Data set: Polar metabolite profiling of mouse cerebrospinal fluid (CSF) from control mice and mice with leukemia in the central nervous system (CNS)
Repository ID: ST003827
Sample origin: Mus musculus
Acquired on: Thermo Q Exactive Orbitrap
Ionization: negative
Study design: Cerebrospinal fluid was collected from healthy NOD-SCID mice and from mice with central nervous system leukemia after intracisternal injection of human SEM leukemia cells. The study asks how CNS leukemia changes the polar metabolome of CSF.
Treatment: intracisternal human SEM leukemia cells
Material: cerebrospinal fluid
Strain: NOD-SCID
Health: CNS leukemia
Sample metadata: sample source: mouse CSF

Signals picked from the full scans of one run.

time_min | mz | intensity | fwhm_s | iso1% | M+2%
7.88 | 274.038 | 2.1e6 | 24 | - | -
7.88 | 347.043 | 1.9e6 | 17 | - | -
7.88 | 449.075 | 1.8e6 | 32 | - | -
7.88 | 276.988 | 1.6e6 | 3 | - | -
7.88 | 105.024 | 1.6e6 | 27 | - | -
7.88 | 275.014 | 1.5e6 | 3 | - | -
7.88 | 426.938 | 1.5e6 | 3 | - | -
7.88 | 689.028 | 1.5e6 | 6 | 42 | -
7.88 | 321.985 | 1.3e6 | 3 | - | -
7.88 | 586.993 | 1.2e6 | 18 | - | -
7.88 | 193.008 | 1.2e6 | 6 | - | -
7.88 | 274.026 | 1.1e6 | 21 | - | -
7.88 | 366.987 | 1.1e6 | 3 | - | -
7.88 | 105.025 | 1.1e6 | 13 | - | -
7.88 | 416.948 | 1.0e6 | 6 | - | -
7.88 | 158.046 | 9.2e5 | 16 | - | -
7.88 | 193.072 | 8.9e5 | 25 | - | -
7.88 | 260.993 | 8.8e5 | 4 | - | -
7.88 | 274.000 | 7.9e5 | 3 | - | -
7.88 | 208.993 | 7.7e5 | 29 | - | -
7.88 | 273.025 | 6.7e5 | 17 | - | -
7.88 | 448.078 | 6.5e5 | 6 | - | -
7.88 | 112.040 | 6.1e5 | 41 | - | -
7.88 | 463.055 | 5.9e5 | 5 | - | -
7.88 | 161.046 | 5.3e5 | 17 | - | -
7.88 | 137.105 | 4.7e5 | 13 | - | -
7.88 | 288.073 | 4.6e5 | 5 | - | -
7.88 | 169.014 | 4.6e5 | 6 | - | -
7.90 | 269.030 | 8.9e5 | 25 | - | -
7.90 | 272.089 | 8.7e5 | 31 | - | -
7.90 | 485.127 | 5.5e5 | 15 | - | -
7.90 | 173.046 | 5.3e5 | 19 | - | -
7.90 | 346.047 | 5.0e5 | 13 | - | -
7.90 | 403.089 | 4.6e5 | 13 | - | -
7.93 | 234.062 | 3.5e6 | 29 | - | -
7.93 | 80.965 | 2.0e6 | 67 | - | -
7.93 | 216.023 | 1.2e6 | 22 | - | -
7.93 | 405.069 | 7.8e5 | 13 | - | -
7.93 | 174.077 | 6.0e5 | 11 | - | -
7.93 | 218.945 | 5.8e5 | 6 | - | -
7.93 | 273.042 | 5.5e5 | 22 | - | -
7.93 | 101.005 | 5.2e5 | 11 | - | -
7.93 | 296.013 | 4.5e5 | 6 | - | -
7.95 | 232.064 | 1.0e6 | 11 | - | -
7.95 | 551.089 | 7.5e5 | 13 | 36 | -
7.95 | 408.096 | 6.5e5 | 15 | - | -
7.96 | 162.041 | 5.5e6 | 43 | - | -
7.96 | 320.044 | 5.3e6 | 22 | - | -
7.96 | 329.033 | 4.9e6 | 16 | 13 | -
7.96 | 403.061 | 2.1e6 | 21 | 24 | -
7.96 | 276.053 | 1.8e6 | 13 | - | -
7.96 | 262.057 | 1.4e6 | 32 | - | -
7.96 | 305.068 | 1.3e6 | 19 | - | -
7.96 | 229.036 | 1.2e6 | 26 | - | -
7.96 | 260.058 | 1.1e6 | 13 | - | -
7.96 | 179.056 | 1.1e6 | 24 | - | -
7.96 | 348.075 | 7.3e5 | 12 | - | -
7.96 | 491.085 | 7.1e5 | 14 | - | -
7.96 | 114.020 | 6.5e5 | 16 | - | -
7.96 | 460.901 | 6.1e5 | 27 | - | -
7.96 | 132.019 | 5.9e5 | 22 | - | -
7.96 | 527.089 | 5.5e5 | 14 | - | -
7.96 | 524.036 | 5.5e5 | 13 | - | -
7.96 | 449.058 | 5.2e5 | 13 | - | -
7.96 | 399.090 | 5.1e5 | 13 | - | -
7.96 | 137.025 | 5.0e5 | 13 | - | -
7.96 | 129.039 | 4.9e5 | 6 | - | -
7.96 | 244.046 | 4.9e5 | 5 | - | -
7.96 | 509.078 | 4.5e5 | 11 | - | -
7.97 | 293.034 | 1.7e6 | 19 | - | -
7.97 | 292.074 | 1.4e6 | 11 | - | -
7.97 | 371.044 | 7.2e5 | 11 | - | -
7.98 | 303.052 | 3.2e6 | 14 | - | -
7.98 | 383.048 | 1.6e6 | 22 | 7 | -
7.98 | 328.036 | 1.5e6 | 14 | - | -
7.98 | 492.082 | 1.2e6 | 13 | - | -
7.98 | 331.048 | 1.0e6 | 28 | - | -
7.98 | 322.059 | 8.8e5 | 11 | - | -
7.98 | 517.065 | 7.9e5 | 15 | - | -
7.98 | 422.004 | 7.1e5 | 14 | - | -
7.98 | 234.051 | 5.8e5 | 19 | - | -
7.98 | 156.030 | 4.8e5 | 8 | - | -
7.98 | 415.033 | 4.5e5 | 17 | - | -
8.00 | 381.079 | 3.6e6 | 17 | 12 | -
8.00 | 290.033 | 6.9e5 | 19 | - | -
8.01 | 325.998 | 2.4e6 | 14 | 18 | -
8.01 | 319.048 | 1.7e6 | 23 | - | -
8.01 | 626.998 | 1.4e6 | 17 | 44 | 12
8.01 | 481.101 | 1.3e6 | 16 | - | -
8.01 | 321.064 | 1.0e6 | 11 | - | -
8.01 | 278.069 | 9.5e5 | 9 | - | -
8.01 | 232.046 | 9.2e5 | 16 | - | -
8.01 | 151.997 | 8.1e5 | 11 | - | -
8.01 | 153.020 | 7.2e5 | 21 | - | -
8.01 | 290.999 | 7.1e5 | 17 | - | -
8.01 | 378.086 | 5.6e5 | 8 | - | -
8.01 | 246.030 | 5.3e5 | 8 | - | -
8.01 | 435.095 | 4.9e5 | 11 | - | -
8.01 | 430.044 | 4.6e5 | 11 | - | -
8.03 | 436.079 | 8.7e5 | 17 | - | -
8.03 | 335.078 | 8.2e5 | 14 | - | -
8.04 | 437.075 | 4.3e6 | 11 | 13 | -
8.04 | 204.051 | 3.4e6 | 37 | - | -
8.04 | 206.031 | 3.4e6 | 37 | - | -
8.04 | 389.074 | 2.7e6 | 17 | 20 | -
8.04 | 218.031 | 2.4e6 | 36 | - | -
8.04 | 202.036 | 2.4e6 | 19 | - | -
8.04 | 350.976 | 2.2e6 | 3 | - | -
8.04 | 160.025 | 1.9e6 | 54 | - | -
8.04 | 138.986 | 1.8e6 | 11 | - | -
8.04 | 189.052 | 1.7e6 | 48 | - | -
8.04 | 349.059 | 1.5e6 | 14 | - | -
8.04 | 170.010 | 1.4e6 | 17 | - | -
8.04 | 333.063 | 1.3e6 | 9 | - | -
8.04 | 390.049 | 1.3e6 | 20 | 42 | -
8.04 | 405.085 | 1.3e6 | 10 | - | -
8.04 | 229.987 | 1.1e6 | 3 | - | -
8.04 | 102.020 | 1.1e6 | 46 | - | -
8.04 | 251.997 | 1.0e6 | 12 | - | -
8.04 | 389.054 | 1.0e6 | 26 | - | -
8.04 | 365.054 | 9.5e5 | 10 | - | -
8.04 | 120.067 | 8.8e5 | 22 | - | -
8.04 | 377.073 | 8.4e5 | 15 | - | -
8.04 | 283.013 | 7.6e5 | 7 | - | -
8.04 | 350.073 | 7.3e5 | 17 | - | -
8.04 | 625.951 | 7.0e5 | 11 | - | -
8.04 | 287.022 | 7.0e5 | 7 | - | -
8.04 | 214.036 | 7.0e5 | 13 | - | -
8.04 | 398.058 | 6.8e5 | 9 | - | -
8.04 | 393.068 | 6.6e5 | 10 | - | -
8.04 | 423.096 | 6.3e5 | 11 | - | -
8.04 | 89.007 | 6.3e5 | 10 | - | -
8.04 | 321.985 | 5.8e5 | 3 | - | -
8.04 | 151.061 | 5.7e5 | 8 | - | -
8.04 | 322.084 | 4.9e5 | 3 | - | -
8.04 | 341.975 | 4.9e5 | 5 | - | -
8.04 | 322.047 | 4.8e5 | 10 | - | -
8.04 | 406.081 | 4.8e5 | 14 | - | -
8.04 | 406.045 | 4.7e5 | 13 | - | -
8.04 | 522.092 | 4.7e5 | 13 | - | -
8.04 | 181.014 | 4.6e5 | 16 | - | -
8.05 | 336.075 | 2.9e6 | 9 | - | -
8.05 | 278.057 | 1.9e6 | 6 | - | -
8.05 | 359.044 | 1.6e6 | 8 | - | -
8.05 | 467.086 | 7.2e5 | 8 | - | -
8.06 | 233.048 | 4.8e6 | 32 | - | -
8.06 | 334.059 | 3.0e6 | 10 | - | -
8.06 | 247.027 | 2.3e6 | 10 | - | -
8.06 | 127.999 | 2.0e6 | 48 | - | -
8.06 | 363.074 | 1.3e6 | 22 | - | -
8.06 | 379.070 | 1.2e6 | 19 | - | -
8.06 | 350.054 | 1.2e6 | 9 | - | -
8.06 | 301.057 | 1.0e6 | 24 | - | -
8.06 | 232.051 | 1.0e6 | 32 | - | -
8.06 | 270.008 | 9.5e5 | 21 | - | -
8.06 | 122.976 | 8.6e5 | 27 | - | -
8.06 | 366.086 | 7.4e5 | 7 | - | -
8.06 | 451.091 | 5.1e5 | 10 | - | -
8.06 | 130.999 | 5.1e5 | 19 | - | -
8.09 | 351.074 | 4.0e6 | 9 | 12 | -
8.09 | 377.054 | 1.7e6 | 12 | - | -
8.09 | 311.008 | 9.8e5 | 10 | - | -
8.09 | 321.028 | 8.2e5 | 8 | - | -
8.09 | 463.090 | 7.7e5 | 21 | - | -
8.09 | 168.013 | 7.6e5 | 67 | - | -
8.09 | 137.036 | 7.3e5 | 6 | - | -
8.09 | 380.065 | 6.6e5 | 16 | - | -
8.09 | 223.065 | 6.2e5 | 12 | - | -
8.09 | 339.036 | 6.1e5 | 14 | - | -
8.09 | 381.049 | 6.0e5 | 7 | - | -
8.09 | 337.078 | 5.7e5 | 10 | - | -
8.09 | 392.064 | 5.6e5 | 11 | - | -
8.09 | 318.064 | 5.5e5 | 12 | - | -
8.09 | 521.096 | 4.9e5 | 10 | - | -
8.09 | 193.008 | 4.6e5 | 6 | - | -
8.11 | 387.038 | 5.5e6 | 8 | 12 | -
8.11 | 378.049 | 3.4e6 | 9 | 16 | 9
8.11 | 361.058 | 2.7e6 | 16 | - | -
8.11 | 386.042 | 1.4e6 | 7 | - | -
8.11 | 433.080 | 1.3e6 | 10 | - | -
8.11 | 350.080 | 1.1e6 | 8 | - | -
8.11 | 393.049 | 6.2e5 | 11 | - | -
8.11 | 333.028 | 3.3e6 | 12 | - | -
8.11 | 364.070 | 3.2e6 | 8 | - | -
8.11 | 495.080 | 2.9e6 | 8 | 24 | -
8.11 | 332.044 | 2.6e6 | 17 | 24 | -
8.11 | 362.042 | 2.1e6 | 10 | - | -
8.11 | 351.038 | 2.0e6 | 13 | - | -
8.11 | 327.048 | 1.7e6 | 8 | 18 | -
8.11 | 464.073 | 1.6e6 | 10 | - | -
8.11 | 419.064 | 1.0e6 | 20 | - | -
8.11 | 151.996 | 9.7e5 | 8 | - | -
8.11 | 494.084 | 8.4e5 | 8 | - | -
8.11 | 475.054 | 8.0e5 | 8 | - | -
8.11 | 197.009 | 7.8e5 | 13 | - | -
8.11 | 405.049 | 7.2e5 | 10 | - | -
8.11 | 74.025 | 6.0e5 | 10 | - | -
8.11 | 332.032 | 6.0e5 | 13 | - | -
8.11 | 216.052 | 5.8e5 | 8 | - | -
8.11 | 230.067 | 5.1e5 | 10 | - | -
